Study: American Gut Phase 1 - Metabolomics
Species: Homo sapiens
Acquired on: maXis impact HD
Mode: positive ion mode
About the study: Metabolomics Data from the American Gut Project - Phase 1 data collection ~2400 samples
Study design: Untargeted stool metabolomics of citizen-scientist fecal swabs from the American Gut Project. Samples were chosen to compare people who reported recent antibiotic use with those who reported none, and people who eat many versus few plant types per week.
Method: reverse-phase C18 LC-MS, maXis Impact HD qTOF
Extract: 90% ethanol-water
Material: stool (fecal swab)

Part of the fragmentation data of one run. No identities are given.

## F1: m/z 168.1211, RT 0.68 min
84.959(152)
89.060(256)
90.062(53)
95.048(47)
110.036(49)
113.028(44)
122.062(40)
125.982(45)
126.988(58)
148.980(42)
150.092(42)
151.067(42)
151.098(1000)
152.102(62)

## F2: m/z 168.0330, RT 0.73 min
84.959(86)
89.060(194)
90.064(24)
110.061(25)
116.932(33)
121.078(54)
124.981(29)
126.959(50)
127.965(63)
133.085(60)
134.086(42)
140.069(31)
151.096(1000)

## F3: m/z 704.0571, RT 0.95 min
244.057(48)
323.082(65)
355.992(63)
373.963(51)
376.922(65)
455.214(56)
456.037(58)
512.930(75)
560.969(80)
601.998(73)
616.953(80)
644.010(1000)
645.004(102)
690.022(61)

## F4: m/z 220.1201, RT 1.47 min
84.051(51)
84.960(74)
85.064(72)
90.057(420)
91.055(49)
98.025(74)
104.078(67)
135.044(65)
166.083(44)
184.100(144)
193.007(77)
202.110(264)
205.073(56)
220.120(1000)

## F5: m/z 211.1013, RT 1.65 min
89.060(156)
130.081(54)
133.087(226)
149.092(29)
164.099(51)
167.029(42)
177.110(89)
185.100(47)
192.140(60)
194.041(34)
195.122(1000)
195.834(42)
209.067(43)

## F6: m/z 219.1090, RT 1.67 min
90.056(821)
127.088(1000)
155.077(714)
194.933(1000)
200.093(821)
213.983(607)
217.094(750)

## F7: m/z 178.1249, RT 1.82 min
100.957(44)
119.050(74)
125.091(76)
128.955(76)
135.924(44)
149.057(51)
155.031(115)
158.962(113)
178.124(1000)

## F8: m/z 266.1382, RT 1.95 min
96.046(53)
100.989(47)
103.041(64)
109.099(45)
121.103(38)
144.033(53)
166.089(182)
175.012(53)
180.117(43)
204.105(62)
219.159(40)
220.091(42)
226.021(38)
266.140(1000)

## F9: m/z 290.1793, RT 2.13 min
76.042(556)
114.058(648)
147.044(444)
152.067(778)
155.049(778)
176.066(481)
211.073(481)
226.087(630)
243.121(611)
272.117(463)
273.076(426)
273.112(1000)
275.268(463)
288.119(444)

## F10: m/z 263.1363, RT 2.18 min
109.007(26)
200.191(22)
261.131(1000)
263.136(276)

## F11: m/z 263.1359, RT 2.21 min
109.062(38)
118.020(28)
172.036(28)
174.090(55)
176.073(25)
178.943(31)
178.968(34)
185.030(47)
187.101(28)
191.097(37)
217.081(53)
221.016(41)
232.058(47)
261.131(1000)

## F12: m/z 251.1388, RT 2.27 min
100.076(99)
101.061(73)
104.108(73)
124.112(82)
131.042(120)
145.075(99)
164.120(93)
191.047(73)
195.112(73)
208.096(67)
215.096(79)
233.128(201)
235.100(117)
251.141(1000)

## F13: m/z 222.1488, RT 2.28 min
84.952(39)
104.996(37)
122.097(223)
137.050(74)
145.023(70)
156.086(33)
160.103(64)
187.047(64)
188.988(61)
194.051(53)
195.067(53)
222.150(1000)

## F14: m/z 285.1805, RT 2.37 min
87.046(53)
89.060(1000)
90.064(188)
133.087(600)
134.088(254)
177.113(215)
178.117(149)
195.118(61)
196.122(42)
221.143(39)
222.141(49)
239.150(56)
283.174(409)
285.180(43)

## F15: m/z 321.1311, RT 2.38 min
261.130(109)
262.132(26)
319.136(1000)
321.132(117)

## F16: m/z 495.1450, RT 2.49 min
180.100(1000)
198.110(167)
209.081(220)
214.076(190)
246.075(173)
320.667(190)
336.153(208)
340.920(208)
354.134(268)
375.201(244)
442.543(173)
454.722(202)
477.214(184)
493.234(280)

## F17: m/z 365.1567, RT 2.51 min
111.047(35)
125.061(30)
136.076(31)
151.109(34)
159.956(29)
165.102(30)
182.078(35)
202.083(30)
231.090(32)
261.074(32)
294.089(35)
347.130(31)
363.161(421)
365.156(1000)

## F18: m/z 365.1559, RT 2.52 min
113.109(20)
140.145(27)
148.031(23)
167.047(24)
190.089(20)
198.091(25)
206.056(21)
210.779(31)
259.970(20)
305.156(197)
309.282(22)
317.785(22)
363.163(1000)
365.159(748)

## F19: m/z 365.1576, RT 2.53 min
305.159(97)
306.167(24)
363.163(1000)
365.161(222)

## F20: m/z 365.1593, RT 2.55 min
305.157(150)
363.162(1000)
365.162(109)

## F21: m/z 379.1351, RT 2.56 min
221.083(70)
235.145(101)
237.092(70)
249.968(66)
251.078(128)
292.068(74)
307.184(70)
313.140(68)
319.136(88)
321.145(115)
337.186(64)
344.656(66)
376.137(86)
377.140(1000)

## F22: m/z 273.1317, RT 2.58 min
81.071(84)
132.077(58)
137.083(58)
143.092(99)
150.055(55)
187.122(77)
193.127(87)
213.060(101)
214.141(60)
241.020(63)
245.100(70)
254.038(70)
271.086(67)
273.134(1000)

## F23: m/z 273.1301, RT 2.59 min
113.929(76)
131.046(90)
163.037(85)
168.169(61)
170.998(116)
182.085(66)
182.116(61)
198.088(80)
228.100(76)
230.073(64)
230.148(66)
233.086(66)
238.043(66)
273.131(1000)

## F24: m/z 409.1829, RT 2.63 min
125.065(16)
207.053(13)
275.008(14)
275.108(27)
290.102(13)
292.200(16)
315.018(16)
360.050(17)
362.126(22)
363.142(12)
407.123(13)
407.190(445)
407.359(14)
409.184(1000)

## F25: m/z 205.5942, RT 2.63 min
100.971(49)
100.991(87)
126.043(67)
138.049(61)
139.053(314)
145.018(337)
151.114(116)
161.065(721)
163.034(125)
183.034(70)
183.079(1000)
183.116(110)
189.042(186)
203.060(64)

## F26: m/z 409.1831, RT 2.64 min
113.064(12)
126.093(12)
235.047(14)
349.185(29)
407.187(556)
409.184(1000)

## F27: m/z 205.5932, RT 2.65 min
115.074(107)
126.043(546)
139.055(399)
145.009(124)
148.059(113)
151.109(76)
158.150(79)
160.058(175)
161.066(1000)
163.028(244)
175.988(82)
183.077(959)
189.042(467)
193.060(76)

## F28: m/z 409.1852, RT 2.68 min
349.186(105)
407.189(1000)
409.187(101)

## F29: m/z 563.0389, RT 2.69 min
135.090(21)
175.209(23)
275.102(20)
292.118(43)
293.014(1000)
294.015(114)
294.973(26)
295.013(111)
311.023(29)
390.254(31)
481.256(89)
482.261(32)
525.695(24)
549.270(22)

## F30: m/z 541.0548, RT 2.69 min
92.050(23)
108.040(29)
116.028(38)
156.012(592)
158.011(24)
271.032(1000)
271.111(21)
272.039(117)
273.025(100)
368.114(22)
526.229(23)

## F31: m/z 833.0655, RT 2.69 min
293.014(1000)
294.017(120)
295.008(92)
563.042(175)
564.043(25)
565.036(35)

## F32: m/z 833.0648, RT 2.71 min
271.031(30)
292.963(22)
293.015(1000)
294.015(142)
295.010(103)
296.009(22)
563.037(143)
564.048(36)
565.048(41)

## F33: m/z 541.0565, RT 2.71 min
108.043(22)
156.012(672)
157.015(57)
271.032(1000)
271.116(20)
272.036(122)
273.029(79)

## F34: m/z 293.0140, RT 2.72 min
121.082(71)
141.003(63)
161.110(82)
193.138(63)
207.051(84)
228.101(106)
228.147(90)
248.129(74)
251.136(69)
270.204(71)
273.057(71)
287.038(74)
291.138(84)
293.014(1000)

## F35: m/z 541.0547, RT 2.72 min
108.045(40)
116.026(35)
127.079(23)
156.011(391)
157.013(52)
158.007(63)
269.154(54)
271.031(1000)
272.035(120)
272.971(25)
273.032(83)
277.144(22)
312.210(22)
539.302(33)

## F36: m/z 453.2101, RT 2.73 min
139.055(25)
156.013(21)
183.043(25)
220.096(27)
339.105(22)
376.201(26)
386.974(23)
406.199(30)
428.833(29)
436.194(33)
451.116(28)
451.213(346)
451.682(22)
453.208(1000)

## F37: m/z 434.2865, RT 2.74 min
89.060(321)
133.086(349)
134.089(31)
177.112(205)
221.138(69)
265.165(29)
309.190(23)
327.201(31)
371.228(34)
415.254(1000)
416.257(254)
417.260(52)
432.280(336)
434.286(24)

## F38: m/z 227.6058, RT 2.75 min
87.049(171)
115.061(176)
124.993(171)
146.018(176)
161.066(909)
162.065(188)
163.030(483)
174.077(182)
183.077(870)
197.072(193)
205.039(205)
205.094(836)
207.055(1000)
208.061(193)

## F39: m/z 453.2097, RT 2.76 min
393.208(108)
451.215(1000)
453.211(935)

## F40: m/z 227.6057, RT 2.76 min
119.001(137)
145.017(516)
161.065(629)
163.025(351)
174.072(137)
181.049(129)
183.078(840)
189.046(461)
190.049(207)
191.112(141)
205.090(1000)
207.030(152)
207.054(840)
225.065(164)

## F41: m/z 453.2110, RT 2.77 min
393.210(152)
451.161(28)
451.215(1000)
453.210(277)

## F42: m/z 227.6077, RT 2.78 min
138.053(154)
145.019(172)
149.034(119)
159.037(133)
161.066(477)
162.964(140)
163.029(126)
165.034(158)
183.053(119)
183.080(330)
189.046(495)
196.085(172)
205.092(1000)
207.056(239)

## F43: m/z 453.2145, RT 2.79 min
393.209(109)
394.210(28)
451.215(1000)
453.214(139)

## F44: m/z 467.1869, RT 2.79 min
90.060(80)
201.994(93)
287.100(90)
295.100(125)
331.088(88)
335.136(85)
387.199(85)
425.140(77)
449.195(77)
452.191(101)
458.669(77)
465.193(790)
465.294(101)
467.187(1000)

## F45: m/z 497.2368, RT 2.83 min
107.047(20)
120.083(15)
126.090(24)
163.059(20)
181.090(18)
233.227(20)
257.019(17)
280.168(17)
287.097(19)
451.215(18)
453.200(30)
459.183(21)
495.244(182)
497.236(1000)

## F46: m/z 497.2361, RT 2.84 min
85.064(12)
119.091(14)
131.050(12)
171.042(21)
183.097(11)
213.085(20)
231.107(13)
253.077(13)
266.099(11)
416.837(12)
438.052(11)
463.028(12)
495.243(258)
497.236(1000)

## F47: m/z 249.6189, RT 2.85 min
126.044(95)
139.050(115)
145.019(134)
148.058(81)
161.066(311)
163.030(299)
183.077(198)
196.088(304)
205.092(401)
207.054(433)
218.111(103)
227.102(1000)
228.110(115)
233.070(588)

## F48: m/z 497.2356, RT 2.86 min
437.238(87)
438.245(34)
495.242(1000)
497.236(848)

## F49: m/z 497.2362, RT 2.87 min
437.237(115)
438.240(23)
495.241(1000)
497.238(200)

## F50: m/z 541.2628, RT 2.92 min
248.088(14)
260.041(20)
288.129(15)
319.170(14)
347.165(13)
360.043(15)
377.185(19)
405.742(13)
439.222(13)
445.536(13)
524.275(13)
539.156(16)
539.264(133)
541.260(1000)

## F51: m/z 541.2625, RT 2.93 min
101.024(14)
133.083(10)
212.078(10)
259.109(11)
271.127(14)
285.012(10)
306.898(11)
464.026(11)
493.170(11)
506.225(13)
523.187(11)
539.192(25)
539.269(212)
541.262(1000)

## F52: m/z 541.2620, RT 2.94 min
150.856(14)
268.786(14)
349.186(14)
466.925(16)
481.260(59)
482.268(18)
495.247(18)
510.964(19)
520.734(14)
539.158(20)
539.266(678)
541.263(1000)

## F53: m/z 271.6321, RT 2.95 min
161.068(1000)
163.027(333)
183.077(507)
189.043(410)
190.055(194)
205.092(208)
207.055(903)
218.099(184)
227.107(500)
233.066(351)
234.071(337)
249.116(976)
250.114(194)
251.082(545)

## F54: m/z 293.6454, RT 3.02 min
133.084(200)
144.079(154)
145.018(248)
161.066(296)
196.086(161)
207.054(415)
218.103(198)
225.063(159)
233.068(363)
249.089(146)
249.117(380)
251.086(167)
271.132(1000)
277.096(480)

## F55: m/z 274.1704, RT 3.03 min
80.055(448)
89.045(190)
89.060(1000)
111.074(184)
124.079(178)
131.083(184)
133.084(724)
133.128(178)
177.114(534)
180.992(207)
182.087(172)
195.051(167)
261.082(236)
262.090(328)

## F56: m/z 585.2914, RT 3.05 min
525.286(111)
583.294(1000)
585.289(231)

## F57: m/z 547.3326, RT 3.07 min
89.061(842)
133.088(729)
134.090(130)
177.112(394)
221.139(193)
261.201(85)
265.159(170)
315.161(185)
327.205(123)
346.119(120)
353.227(130)
503.304(231)
545.289(93)
547.336(1000)

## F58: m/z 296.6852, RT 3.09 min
80.055(183)
89.060(1000)
102.067(184)
107.067(34)
124.082(168)
131.069(29)
133.087(915)
146.094(83)
155.097(196)
164.108(59)
175.098(40)
177.113(330)
199.122(37)
221.140(52)

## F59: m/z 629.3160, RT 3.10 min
315.153(21)
384.836(18)
482.943(19)
569.321(67)
584.032(16)
627.195(18)
627.254(45)
627.322(732)
629.314(1000)

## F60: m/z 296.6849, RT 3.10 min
80.056(190)
89.061(878)
102.066(155)
124.082(179)
133.086(1000)
134.087(39)
142.091(59)
146.094(97)
155.099(165)
177.113(257)
199.125(52)
243.156(57)
265.173(40)
279.159(42)
